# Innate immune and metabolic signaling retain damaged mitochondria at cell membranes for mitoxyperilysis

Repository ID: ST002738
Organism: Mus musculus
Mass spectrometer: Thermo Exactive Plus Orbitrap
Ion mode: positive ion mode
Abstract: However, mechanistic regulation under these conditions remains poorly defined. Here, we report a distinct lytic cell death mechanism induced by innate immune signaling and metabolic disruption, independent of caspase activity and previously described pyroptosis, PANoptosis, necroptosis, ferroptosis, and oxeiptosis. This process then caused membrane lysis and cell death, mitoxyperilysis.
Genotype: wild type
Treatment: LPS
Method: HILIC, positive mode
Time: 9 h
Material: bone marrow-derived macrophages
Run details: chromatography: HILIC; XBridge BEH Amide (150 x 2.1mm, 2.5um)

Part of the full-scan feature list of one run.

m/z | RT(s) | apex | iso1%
611.5817 | 972 | 4.8e5 | -
425.0276 | 972 | 4.5e5 | -
643.0174 | 972 | 4.2e5 | -
722.0622 | 972 | 4.2e5 | -
481.0132 | 972 | 3.2e5 | -
282.9458 | 972 | 3.2e5 | -
387.0538 | 972 | 3.0e5 | -
755.1906 | 975 | 3.5e6 | 63
714.1896 | 975 | 3.5e6 | 76
707.6555 | 975 | 3.0e6 | 18
789.6583 | 975 | 2.9e6 | -
625.6531 | 975 | 2.7e6 | -
477.2040 | 975 | 2.7e6 | -
284.0658 | 975 | 2.5e6 | -
284.0687 | 975 | 2.2e6 | -
871.6604 | 975 | 2.1e6 | -
741.6217 | 975 | 1.9e6 | 59
782.6220 | 975 | 1.9e6 | 71
324.0954 | 975 | 1.7e6 | -
885.7317 | 975 | 1.3e6 | -
341.0276 | 975 | 1.3e6 | -
423.0306 | 975 | 1.1e6 | -
536.1145 | 975 | 1.1e6 | 69
454.1110 | 975 | 1.0e6 | -
351.0562 | 975 | 9.7e5 | -
445.1944 | 975 | 8.9e5 | -
157.1335 | 975 | 7.2e5 | -
293.0243 | 975 | 6.9e5 | -
279.0976 | 975 | 6.7e5 | -
264.0801 | 975 | 5.7e5 | -
343.0243 | 975 | 5.7e5 | -
507.0310 | 975 | 5.1e5 | -
688.0957 | 975 | 4.3e5 | -
673.1893 | 977 | 2.7e6 | -
584.1508 | 977 | 2.2e6 | 52
260.9753 | 977 | 2.2e6 | -
366.0701 | 977 | 1.1e6 | -
652.5834 | 977 | 7.4e5 | 44
652.0817 | 979 | 2.7e6 | -
734.5859 | 979 | 1.7e6 | -
693.5841 | 979 | 1.6e6 | -
645.0460 | 979 | 1.4e6 | -
859.0912 | 979 | 9.4e5 | -
587.0367 | 979 | 9.3e5 | -
66.2485 | 979 | 6.9e5 | -
281.0533 | 979 | 6.9e5 | -
833.0445 | 979 | 4.9e5 | -
674.0229 | 979 | 4.6e5 | -
727.0485 | 981 | 2.4e6 | -
850.5536 | 981 | 1.4e6 | 68
272.0052 | 981 | 4.8e5 | -
185.1817 | 981 | 4.2e5 | -
268.9494 | 981 | 2.8e5 | -
309.2030 | 981 | 2.5e5 | -
654.9677 | 983 | 2.2e6 | 18
803.0182 | 983 | 2.0e6 | -
418.9880 | 983 | 2.0e6 | 12
736.9706 | 983 | 1.9e6 | -
500.9914 | 983 | 1.9e6 | -
818.9733 | 983 | 1.8e6 | 23
202.0684 | 983 | 1.6e6 | -
356.0618 | 983 | 1.0e6 | -
746.9992 | 983 | 9.6e5 | -
336.9850 | 983 | 8.2e5 | -
172.9795 | 983 | 8.2e5 | -
107.0701 | 983 | 7.9e5 | -
738.9663 | 983 | 7.3e5 | -
666.9874 | 983 | 6.3e5 | -
263.1361 | 983 | 4.1e5 | -
529.0228 | 983 | 3.4e5 | -
499.9825 | 983 | 3.4e5 | -
761.5151 | 986 | 3.1e6 | -
679.5128 | 986 | 1.6e6 | -
830.9942 | 986 | 1.3e6 | -
574.9621 | 986 | 9.5e5 | -
203.0524 | 986 | 9.1e5 | -
829.0017 | 986 | 8.9e5 | -
846.0240 | 986 | 6.6e5 | -
790.9922 | 986 | 4.7e5 | -
573.9685 | 986 | 3.8e5 | -
90.6390 | 986 | 2.9e5 | -
148.0343 | 986 | 2.8e5 | -
257.1718 | 986 | 2.5e5 | -
655.1007 | 986 | 2.3e5 | -
408.9591 | 988 | 3.2e6 | -
246.9505 | 988 | 2.7e6 | -
219.0713 | 988 | 1.9e6 | -
885.0210 | 988 | 1.8e6 | -
140.0681 | 988 | 1.4e6 | -
146.0187 | 988 | 1.4e6 | -
871.9945 | 988 | 1.3e6 | 41
187.1213 | 988 | 1.2e6 | -
301.0739 | 988 | 1.1e6 | -
547.0836 | 988 | 9.8e5 | -
748.9898 | 988 | 9.5e5 | 46
584.9821 | 988 | 9.3e5 | -
383.0769 | 988 | 7.7e5 | -
465.0800 | 988 | 7.6e5 | -
263.0974 | 988 | 7.2e5 | -
707.9889 | 988 | 7.1e5 | 59
885.5221 | 988 | 5.9e5 | -
636.9739 | 988 | 5.8e5 | 45
597.5111 | 988 | 4.0e5 | -
721.5174 | 988 | 3.5e5 | -
284.9715 | 988 | 3.3e5 | -
873.4965 | 988 | 3.0e5 | -
582.9939 | 990 | 1.4e6 | -
664.9967 | 990 | 1.3e6 | -
106.9964 | 990 | 1.2e6 | -
345.1000 | 990 | 8.9e5 | -
820.9693 | 990 | 7.2e5 | -
831.4954 | 990 | 5.6e5 | 74
397.0924 | 990 | 5.6e5 | -
803.5195 | 990 | 5.5e5 | -
233.0868 | 990 | 5.3e5 | -
211.1051 | 990 | 4.9e5 | -
561.0982 | 990 | 4.8e5 | -
427.1030 | 990 | 4.8e5 | -
185.0492 | 990 | 4.8e5 | -
836.0077 | 990 | 4.4e5 | -
509.1062 | 990 | 4.3e5 | -
315.0896 | 990 | 4.0e5 | -
128.9533 | 990 | 3.5e5 | -
479.0955 | 990 | 3.4e5 | -
290.1082 | 990 | 3.0e5 | -
673.1113 | 990 | 2.7e5 | -
305.1077 | 990 | 2.6e5 | -
795.5093 | 990 | 2.6e5 | -
626.4857 | 990 | 2.3e5 | 88
709.4906 | 990 | 2.3e5 | -
235.0784 | 992 | 9.5e5 | -
268.8825 | 992 | 7.5e5 | -
595.9736 | 992 | 6.8e5 | -
625.9859 | 992 | 6.3e5 | 33
331.0845 | 992 | 6.2e5 | -
169.9857 | 992 | 3.8e5 | -
667.4885 | 992 | 3.3e5 | -
720.5145 | 995 | 2.5e6 | -
749.4916 | 995 | 4.6e5 | 22
249.0816 | 995 | 4.5e5 | -
718.9764 | 995 | 4.1e5 | -
362.9562 | 995 | 3.7e5 | -
227.0998 | 995 | 3.4e5 | -
554.9712 | 995 | 3.0e5 | -
180.1593 | 995 | 3.0e5 | -
257.0536 | 995 | 3.0e5 | -
748.0020 | 995 | 2.8e5 | -
544.4830 | 995 | 2.7e5 | -
354.0082 | 995 | 2.7e5 | -
572.9651 | 997 | 2.7e6 | -
789.9921 | 997 | 1.2e6 | -
269.1132 | 997 | 8.0e5 | -
764.0211 | 997 | 6.3e5 | -
790.4943 | 997 | 5.3e5 | -
872.4957 | 997 | 5.0e5 | -
283.0135 | 997 | 4.5e5 | -
795.0072 | 997 | 3.7e5 | -
271.9723 | 997 | 2.7e5 | -
105.0203 | 999 | 5.2e5 | -
501.9950 | 999 | 3.6e5 | -
708.9900 | 999 | 3.4e5 | -
187.0621 | 999 | 3.1e5 | -
253.9737 | 999 | 2.8e5 | -
666.0003 | 999 | 2.3e5 | -
638.5117 | 1002 | 9.0e5 | -
269.1150 | 1002 | 7.6e5 | -
600.0176 | 1002 | 6.1e5 | -
185.1806 | 1002 | 4.9e5 | -
877.0098 | 1002 | 4.2e5 | -
447.0192 | 1002 | 2.9e5 | -
608.9904 | 1002 | 2.3e5 | -
721.0156 | 1004 | 9.2e5 | -
585.4839 | 1004 | 3.0e5 | -
227.1250 | 1004 | 2.9e5 | -
596.4742 | 1004 | 2.6e5 | -
608.9662 | 1004 | 2.6e5 | -
235.9934 | 1006 | 2.9e6 | -
399.9991 | 1006 | 2.8e6 | -
646.0074 | 1006 | 2.5e6 | 16
638.0104 | 1006 | 2.4e6 | -
728.0098 | 1006 | 2.0e6 | 19
442.9589 | 1006 | 1.2e6 | -
810.0127 | 1006 | 1.2e6 | -
892.0155 | 1006 | 8.5e5 | 30
826.5156 | 1006 | 7.5e5 | -
785.5130 | 1006 | 6.5e5 | -
867.5157 | 1006 | 4.9e5 | -
182.9641 | 1006 | 4.2e5 | -
703.5101 | 1006 | 3.3e5 | -
592.9782 | 1006 | 2.3e5 | -
123.0027 | 1006 | 2.3e5 | -
763.0185 | 1009 | 3.1e6 | -
436.0110 | 1009 | 6.0e5 | -
346.9692 | 1009 | 4.2e5 | -
271.1871 | 1009 | 3.2e5 | -
186.9275 | 1009 | 3.0e5 | -
221.1144 | 1009 | 2.9e5 | -
758.9973 | 1009 | 2.7e5 | -
353.0045 | 1011 | 2.2e6 | -
511.1303 | 1011 | 1.1e6 | -
